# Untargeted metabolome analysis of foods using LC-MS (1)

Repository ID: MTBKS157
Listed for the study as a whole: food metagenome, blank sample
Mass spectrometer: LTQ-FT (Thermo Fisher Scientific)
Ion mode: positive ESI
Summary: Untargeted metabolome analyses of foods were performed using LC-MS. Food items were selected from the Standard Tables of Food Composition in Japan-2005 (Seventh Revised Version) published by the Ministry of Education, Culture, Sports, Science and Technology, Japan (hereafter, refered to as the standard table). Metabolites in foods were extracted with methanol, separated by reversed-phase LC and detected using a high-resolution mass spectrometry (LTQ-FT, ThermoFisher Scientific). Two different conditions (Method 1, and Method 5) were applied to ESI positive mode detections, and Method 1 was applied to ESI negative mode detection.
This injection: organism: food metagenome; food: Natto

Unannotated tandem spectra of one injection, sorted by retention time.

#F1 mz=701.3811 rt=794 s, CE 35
[355.2882,35] / [470.3348,5] / [487.3786,79] / [551.3555,10] / [569.3942,10] / [657.4140,6] / [666.5743,7] / [683.4200,100] / [684.4891,16]

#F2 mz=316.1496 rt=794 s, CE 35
[141.0446,20] / [147.9825,14] / [169.0041,88] / [226.1866,6] / [245.1043,100] / [298.0647,20]

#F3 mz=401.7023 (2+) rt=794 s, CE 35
[244.0535,6] / [280.2774,4] / [335.5447,38] / [344.2784,100] / [344.8816,21] / [385.2766,5] / [393.1903,17] / [411.3723,5] / [428.3499,9] / [542.4449,5] / [628.4182,4]

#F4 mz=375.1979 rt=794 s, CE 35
[158.1234,14] / [175.1209,28] / [227.0734,10] / [228.1896,4] / [242.1380,4] / [245.0960,58] / [260.1214,5] / [262.1515,8] / [297.2431,8] / [327.2845,10] / [333.1914,5] / [339.3342,28] / [340.2284,25] / [345.2133,7] / [356.2810,10] / [357.2774,100] / [358.2553,11]

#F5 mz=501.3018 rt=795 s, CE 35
[203.1444,18] / [228.1802,82] / [244.1168,61] / [254.2158,12] / [256.1386,14] / [274.1652,98] / [281.2909,21] / [282.2574,10] / [299.2062,100] / [325.2903,4] / [402.3652,4] / [465.4921,5] / [466.4322,6] / [483.2978,98] / [484.3237,33]

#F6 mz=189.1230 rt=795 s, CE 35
[71.9273,100] / [143.0627,6] / [160.8800,11] / [170.9814,7]

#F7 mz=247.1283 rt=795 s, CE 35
[147.9102,100] / [229.0187,18]

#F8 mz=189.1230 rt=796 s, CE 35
[71.9157,100] / [160.8829,10] / [170.9549,7]

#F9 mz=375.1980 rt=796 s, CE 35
[158.1089,11] / [175.0891,25] / [227.0674,9] / [228.1927,6] / [242.0764,7] / [245.1278,56] / [260.1283,5] / [262.2388,6] / [297.2204,7] / [327.3011,11] / [339.2717,23] / [340.2310,21] / [345.3519,7] / [357.2838,100] / [358.3375,10]

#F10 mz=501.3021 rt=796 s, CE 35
[168.9962,5] / [183.2030,4] / [203.0779,18] / [228.1642,79] / [244.1905,28] / [254.2760,11] / [256.1638,8] / [274.1549,94] / [281.2062,12] / [282.3045,8] / [299.2375,100] / [325.2482,6] / [355.1217,5] / [396.2870,8] / [466.4756,12] / [483.2969,97] / [484.2891,43] / [492.0174,8]

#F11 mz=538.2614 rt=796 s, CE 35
[261.2117,17] / [303.2362,91] / [320.2260,100] / [325.9279,18] / [358.2723,23] / [363.2100,18] / [374.1796,33] / [391.2734,48] / [409.3907,39] / [431.4285,50] / [471.5065,27] / [503.3002,65] / [504.3235,21] / [519.5679,25] / [520.4166,71] / [521.2703,41] / [528.6607,81] / [529.4962,22]

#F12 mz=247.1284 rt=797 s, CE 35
[147.9443,100] / [229.1292,18]

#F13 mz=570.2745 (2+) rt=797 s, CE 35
[354.2714,13] / [441.3614,100] / [466.3012,5] / [528.4012,70] / [529.5444,5] / [552.5409,11] / [594.2890,28] / [612.3228,6] / [656.4493,13] / [881.6207,6]

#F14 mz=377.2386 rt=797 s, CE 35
[244.0498,5] / [245.0609,4] / [246.2496,4] / [341.2913,6] / [342.3056,5] / [359.3428,23] / [360.3947,6] / [367.8484,100] / [368.9287,5]

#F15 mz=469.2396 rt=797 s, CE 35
[209.1488,24] / [227.0399,100] / [356.2766,8] / [362.2573,15] / [366.3000,9] / [380.2166,99] / [398.3854,7] / [434.3886,60] / [450.3396,8] / [451.3217,62]

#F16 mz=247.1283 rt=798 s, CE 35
[132.9702,8] / [147.9383,100] / [201.0817,4] / [229.0678,26] / [230.1594,4]

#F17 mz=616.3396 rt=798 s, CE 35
[211.1874,11] / [239.1373,9] / [256.2245,10] / [361.1993,9] / [460.3703,8] / [469.4360,8] / [487.4843,6] / [497.4048,18] / [498.4398,4] / [515.3807,30] / [537.3461,13] / [554.4434,100] / [572.4502,19] / [580.4737,4] / [581.4583,8] / [597.5738,7] / [598.4711,62] / [599.4135,89]

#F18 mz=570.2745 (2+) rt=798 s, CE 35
[354.2049,12] / [432.8756,5] / [441.4165,100] / [528.3860,67] / [529.4913,5] / [552.4895,8] / [594.2921,27] / [612.2966,6] / [656.4298,11] / [881.5493,8]

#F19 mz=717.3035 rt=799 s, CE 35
[355.1910,22] / [460.3367,73] / [466.3281,4] / [594.4727,8] / [595.2534,29] / [612.3517,17] / [682.4069,13] / [699.3323,100] / [700.3215,14] / [707.5662,4]

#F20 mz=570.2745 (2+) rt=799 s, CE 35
[354.2606,11] / [441.4807,100] / [528.3929,53] / [529.4396,10] / [552.5216,7] / [594.2883,23] / [595.3508,6] / [612.4062,4] / [656.4365,9] / [881.5648,5]

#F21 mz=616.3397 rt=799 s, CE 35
[211.2130,12] / [239.1569,9] / [256.1422,7] / [361.3046,9] / [460.3403,9] / [469.4682,6] / [497.4329,13] / [498.3144,5] / [515.4610,31] / [537.4274,15] / [554.4577,100] / [572.5300,16] / [586.4976,6] / [598.3788,58] / [599.4179,83]

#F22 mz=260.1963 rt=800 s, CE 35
[84.0043,9] / [129.0030,67] / [130.0629,4] / [147.0831,31] / [242.1712,29] / [243.1479,100]

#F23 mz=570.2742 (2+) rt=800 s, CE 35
[354.2016,11] / [432.8540,4] / [441.3392,100] / [466.2958,4] / [528.3860,63] / [529.4886,5] / [551.2731,4] / [552.4939,9] / [561.1339,4] / [594.2617,32] / [612.3378,6] / [656.4946,11] / [881.5217,6]

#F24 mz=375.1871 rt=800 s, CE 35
[211.0747,16] / [215.1719,4] / [225.0717,5] / [226.1925,4] / [228.0395,100] / [229.1586,5] / [242.0993,30] / [243.0680,58] / [245.2074,6] / [246.1084,11] / [260.1921,10] / [276.1156,5] / [339.2238,9] / [340.2355,5] / [342.3959,4] / [356.2548,10] / [357.2153,46] / [358.2672,22]

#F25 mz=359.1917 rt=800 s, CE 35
[147.0443,7] / [175.1172,16] / [187.0866,8] / [217.1737,100] / [240.0468,7] / [253.1715,13] / [270.2599,13] / [288.2817,16] / [323.2589,6] / [324.2365,11] / [341.2045,79] / [342.1665,12] / [349.3351,10] / [350.2334,17]

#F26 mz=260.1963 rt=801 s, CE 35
[84.0231,7] / [128.9994,68] / [130.0822,5] / [147.0410,61] / [225.0301,6] / [242.1511,37] / [243.1309,100]

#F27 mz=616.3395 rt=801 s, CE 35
[211.1994,10] / [239.1745,9] / [256.2160,6] / [361.2614,7] / [460.3702,11] / [497.4696,14] / [515.4039,31] / [537.2486,11] / [554.4249,100] / [555.3781,4] / [572.3604,14] / [581.4807,5] / [586.3448,5] / [597.3287,5] / [598.4407,59] / [599.4362,78]

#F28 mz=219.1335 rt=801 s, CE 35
[85.9177,56] / [201.1005,100]

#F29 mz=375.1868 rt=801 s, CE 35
[147.1144,5] / [211.0336,20] / [215.1003,7] / [226.1051,5] / [228.0275,100] / [228.9795,4] / [242.0255,19] / [243.0802,58] / [246.2425,6] / [260.2476,12] / [262.1801,4] / [339.0455,6] / [340.2179,5] / [342.2618,6] / [356.2133,16] / [357.2317,42] / [358.2225,27] / [366.3803,5]

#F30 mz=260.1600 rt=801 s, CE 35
[83.9077,7] / [129.0237,48] / [130.0367,7] / [146.9645,68] / [197.2021,6] / [225.0459,7] / [242.1344,27] / [243.1483,100]

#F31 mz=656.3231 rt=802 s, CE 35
[226.1239,5] / [355.2679,8] / [422.2999,11] / [442.2302,5] / [460.3525,54] / [551.3284,60] / [557.3846,100] / [638.4091,21]

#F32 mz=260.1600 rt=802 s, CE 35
[83.9006,5] / [128.9625,38] / [130.0155,7] / [146.9745,75] / [170.9744,9] / [225.1483,7] / [242.1108,28] / [243.1075,100]

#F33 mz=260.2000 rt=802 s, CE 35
[129.0062,32] / [129.9914,7] / [146.9843,79] / [170.9726,7] / [225.0955,8] / [242.1529,24] / [243.1007,100]

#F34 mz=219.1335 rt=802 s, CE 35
[85.9463,52] / [201.0976,100]

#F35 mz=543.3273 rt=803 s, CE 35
[203.1291,5] / [211.0317,5] / [226.1590,9] / [244.2516,43] / [313.1810,25] / [323.2909,6] / [324.3133,9] / [331.2906,57] / [341.2071,90] / [342.3542,8] / [345.2012,12] / [438.4139,8] / [456.4725,14] / [481.4506,9] / [513.3762,6] / [525.3604,100] / [526.3745,14] / [534.3115,6]

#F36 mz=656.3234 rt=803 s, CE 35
[226.1608,5] / [355.2695,8] / [394.3095,4] / [422.3354,12] / [442.3123,5] / [452.2981,5] / [460.2606,66] / [523.3471,7] / [549.1726,7] / [551.3730,73] / [557.3793,100] / [638.3829,25] / [639.3347,5]

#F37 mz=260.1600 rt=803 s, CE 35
[83.9787,4] / [129.0267,27] / [130.0965,12] / [146.9858,98] / [171.0060,9] / [185.1000,7] / [225.0895,9] / [242.2435,33] / [243.1063,100]

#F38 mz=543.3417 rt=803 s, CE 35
[226.0918,16] / [231.1324,5] / [244.2077,51] / [295.1334,9] / [313.2195,26] / [324.2600,8] / [331.2777,75] / [341.3273,76] / [342.2657,7] / [345.0779,18] / [438.4524,8] / [456.3860,8] / [481.3206,7] / [513.4088,7] / [515.8756,5] / [525.3807,100] / [526.3906,14] / [533.9432,9]

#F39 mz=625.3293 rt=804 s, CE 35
[397.3277,6] / [470.1856,4] / [589.3804,5] / [607.3521,100] / [608.3943,5]

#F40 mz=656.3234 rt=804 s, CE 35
[226.1330,7] / [244.1776,9] / [355.2223,9] / [414.1644,10] / [422.3121,16] / [442.2610,5] / [443.2610,5] / [452.3307,5] / [460.2308,70] / [461.2462,16] / [551.3587,78] / [552.4384,21] / [557.3257,100] / [558.4141,32] / [638.3820,25] / [639.3980,20] / [640.4197,6] / [647.6046,5]

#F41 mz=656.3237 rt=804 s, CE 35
[226.1021,5] / [355.1859,7] / [422.3568,13] / [442.2277,5] / [452.3464,6] / [460.2859,58] / [523.4587,5] / [551.3339,66] / [557.3141,100] / [638.4254,24] / [639.3764,6]

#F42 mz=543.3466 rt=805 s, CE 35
[226.1666,13] / [231.0734,11] / [244.1548,63] / [295.2744,6] / [313.2022,41] / [327.1458,5] / [331.3029,68] / [341.2742,45] / [342.2879,5] / [345.2386,27] / [438.3229,8] / [456.4084,9] / [481.3885,7] / [508.4703,6] / [516.0106,11] / [525.4330,100] / [526.4040,14] / [534.1080,7]

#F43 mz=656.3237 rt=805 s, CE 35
[226.1459,8] / [244.1240,9] / [355.2600,10] / [394.4240,5] / [414.2157,11] / [422.2938,18] / [442.2837,6] / [443.2988,5] / [452.2842,5] / [460.2572,75] / [461.3238,15] / [551.3431,74] / [552.4214,24] / [557.3381,100] / [558.4150,37] / [638.3397,30] / [639.4211,23] / [640.3639,7]

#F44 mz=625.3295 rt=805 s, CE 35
[397.2844,6] / [470.2822,5] / [607.3719,100] / [608.3668,6]

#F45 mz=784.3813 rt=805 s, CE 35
[355.1837,6] / [422.2484,10] / [442.2060,6] / [452.3468,12] / [523.4340,5] / [533.3525,6] / [551.3903,42] / [570.3776,6] / [588.4290,75] / [610.4008,4] / [620.3835,29] / [638.3265,38] / [685.4030,100] / [749.4689,4] / [766.3689,32] / [767.5222,19]

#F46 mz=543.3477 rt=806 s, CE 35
[226.0522,14] / [231.0902,8] / [244.1572,58] / [295.2374,5] / [313.2816,31] / [324.3444,6] / [327.2045,8] / [331.2798,58] / [341.2910,34] / [345.2230,22] / [444.4031,4] / [456.5084,5] / [481.4407,5] / [513.4265,5] / [516.0220,9] / [524.3320,4] / [525.4062,100] / [526.3265,11]

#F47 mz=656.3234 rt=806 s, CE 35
[226.1371,6] / [244.2045,9] / [355.2654,9] / [414.2400,9] / [422.2812,17] / [442.2146,5] / [443.3309,5] / [460.2499,69] / [461.2725,12] / [523.4758,5] / [551.3356,74] / [552.4541,21] / [557.3708,100] / [558.3432,31] / [638.4185,30] / [639.3934,17] / [640.4653,5]

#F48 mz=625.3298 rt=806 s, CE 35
[397.2328,7] / [470.2465,6] / [607.3481,100] / [608.3739,6]

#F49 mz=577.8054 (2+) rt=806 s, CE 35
[213.0401,5] / [471.7910,10] / [559.4584,5] / [560.4802,4] / [569.0678,6] / [796.5483,5] / [814.4445,100] / [815.4971,25] / [880.5475,4] / [942.5034,52] / [943.5128,14] / [1008.6201,10]

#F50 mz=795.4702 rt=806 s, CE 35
[311.2009,10] / [421.4346,4] / [422.2997,9] / [439.3002,100] / [478.3412,13] / [495.1679,9] / [594.4954,8] / [606.4838,11] / [611.3878,96] / [623.3632,18] / [777.5115,7] / [778.4678,15]

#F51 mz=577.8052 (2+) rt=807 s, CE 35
[471.9338,11] / [559.3155,7] / [814.4807,100] / [815.4509,20] / [942.5554,41] / [943.5502,12] / [1008.6098,8]

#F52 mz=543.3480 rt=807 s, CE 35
[226.1086,19] / [231.0507,15] / [244.1131,57] / [313.2653,42] / [327.3586,10] / [331.3412,73] / [341.2347,38] / [342.2383,7] / [343.2672,7] / [345.1107,40] / [444.3728,6] / [456.4484,7] / [507.4280,7] / [515.9008,7] / [524.7858,12] / [525.4483,100] / [526.3773,18] / [533.7665,10]

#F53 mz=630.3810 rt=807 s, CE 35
[226.1424,8] / [244.2048,41] / [331.2766,39] / [362.2509,5] / [369.2935,4] / [387.2195,7] / [426.2960,16] / [444.4016,33] / [466.1732,5] / [515.4364,6] / [543.5051,8] / [567.3817,4] / [594.4734,5] / [600.3771,12] / [611.5188,21] / [612.4232,100] / [613.5491,10] / [621.4484,8]

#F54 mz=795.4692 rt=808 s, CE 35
[243.1470,6] / [311.2292,8] / [422.3987,6] / [439.3912,100] / [478.3390,8] / [495.3257,8] / [594.4678,4] / [606.5241,7] / [611.4271,79] / [623.3937,15] / [777.5215,8] / [778.5858,12]

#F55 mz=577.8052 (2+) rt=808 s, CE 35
[213.0058,6] / [471.9747,21] / [559.3290,4] / [568.7792,4] / [751.4574,4] / [796.5493,6] / [814.4567,100] / [815.4574,39] / [816.5059,5] / [942.5316,50] / [943.5389,19] / [1008.6512,7] / [1009.6394,4]

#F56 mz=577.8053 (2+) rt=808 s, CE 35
[213.0659,5] / [472.0490,10] / [559.3571,5] / [560.3033,4] / [796.5419,6] / [814.4325,100] / [815.5261,22] / [880.5215,5] / [942.5640,45] / [943.4812,11] / [1008.5396,9]

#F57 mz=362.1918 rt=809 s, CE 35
[215.0824,8] / [242.9931,82] / [343.3205,22] / [344.2345,100]

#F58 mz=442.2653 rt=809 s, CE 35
[244.1173,100] / [245.1508,8] / [342.2394,12] / [424.3592,7] / [425.3695,5]

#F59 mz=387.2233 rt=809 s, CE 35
[157.0592,4] / [217.0420,100] / [228.1763,7] / [256.1743,19] / [257.2081,10] / [268.1352,5] / [274.1451,16] / [353.2531,4] / [369.1600,29] / [370.3766,42] / [377.8961,25]

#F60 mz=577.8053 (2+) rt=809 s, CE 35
[213.0859,5] / [341.2764,5] / [471.9264,13] / [568.9312,4] / [814.4338,100] / [815.4566,36] / [942.5107,48] / [943.5974,16] / [1008.5356,9] / [1009.5098,7]

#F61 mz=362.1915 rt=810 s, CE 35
[215.0830,5] / [243.1009,70] / [343.3628,20] / [344.2251,100]

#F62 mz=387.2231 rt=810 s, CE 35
[156.9380,4] / [175.0415,6] / [211.2690,11] / [217.1286,100] / [228.2657,15] / [231.1844,5] / [239.3026,7] / [256.1632,19] / [257.1223,6] / [266.0150,4] / [268.1275,5] / [274.2705,30] / [352.3364,5] / [369.0821,26] / [370.3178,50] / [377.7494,28]

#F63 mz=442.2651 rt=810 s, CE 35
[244.1458,100] / [245.0877,5] / [342.3275,5] / [425.3402,5]

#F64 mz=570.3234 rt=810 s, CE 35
[226.0730,6] / [358.2799,100] / [373.1674,14] / [470.3150,16] / [471.3979,4] / [551.4066,5]

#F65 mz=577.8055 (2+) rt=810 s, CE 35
[213.0954,4] / [471.9252,14] / [560.4899,4] / [569.1057,7] / [796.4787,5] / [814.4620,100] / [815.4427,32] / [942.5344,40] / [943.4910,13] / [1008.5353,12] / [1009.5424,6]

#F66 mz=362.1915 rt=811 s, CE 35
[215.1395,8] / [243.1121,79] / [343.1730,8] / [344.2670,100]

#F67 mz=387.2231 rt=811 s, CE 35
[157.1305,5] / [211.1213,6] / [217.0563,100] / [228.1494,10] / [239.1389,6] / [256.0973,23] / [274.2603,22] / [369.3287,24] / [370.3169,42]

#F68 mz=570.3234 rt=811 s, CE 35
[226.0043,7] / [358.2063,100] / [373.1288,11] / [470.2722,11] / [471.3376,4] / [552.4085,6]

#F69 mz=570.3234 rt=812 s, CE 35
[331.1992,100] / [358.1940,26] / [359.1882,32] / [360.1677,5] / [553.3257,6] / [554.3873,75] / [555.4352,11]

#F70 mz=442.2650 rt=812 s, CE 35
[211.0669,7] / [227.0348,4] / [244.1138,100] / [245.1773,16] / [256.2730,5] / [327.1532,4] / [329.3188,5] / [341.3156,10] / [342.2606,29] / [343.2422,6] / [371.2802,5] / [423.2000,8] / [424.2859,13] / [425.2981,16] / [429.1732,4] / [432.6920,7] / [433.3756,5]

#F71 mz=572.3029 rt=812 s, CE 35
[313.1776,5] / [331.2364,100] / [358.1601,18] / [359.1749,26] / [360.2799,4] / [553.6383,8] / [554.3884,71] / [555.4000,11]

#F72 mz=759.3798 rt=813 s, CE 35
[513.3528,21] / [514.3893,7] / [531.3551,100] / [741.3812,11] / [742.4551,17]

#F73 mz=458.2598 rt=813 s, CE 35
[169.0400,5] / [187.0611,74] / [245.1800,19] / [248.1498,5] / [258.1141,52] / [312.2073,5] / [344.3763,100] / [369.1354,8] / [393.1005,5] / [400.8260,5] / [401.7441,10] / [422.3072,5] / [425.2659,5] / [428.4419,7] / [440.3168,38] / [441.2303,21] / [449.3380,20] / [449.9514,15]

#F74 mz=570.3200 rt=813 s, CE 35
[226.0936,7] / [358.1871,100] / [373.2761,14] / [470.2866,17] / [471.4178,5] / [552.2875,5]
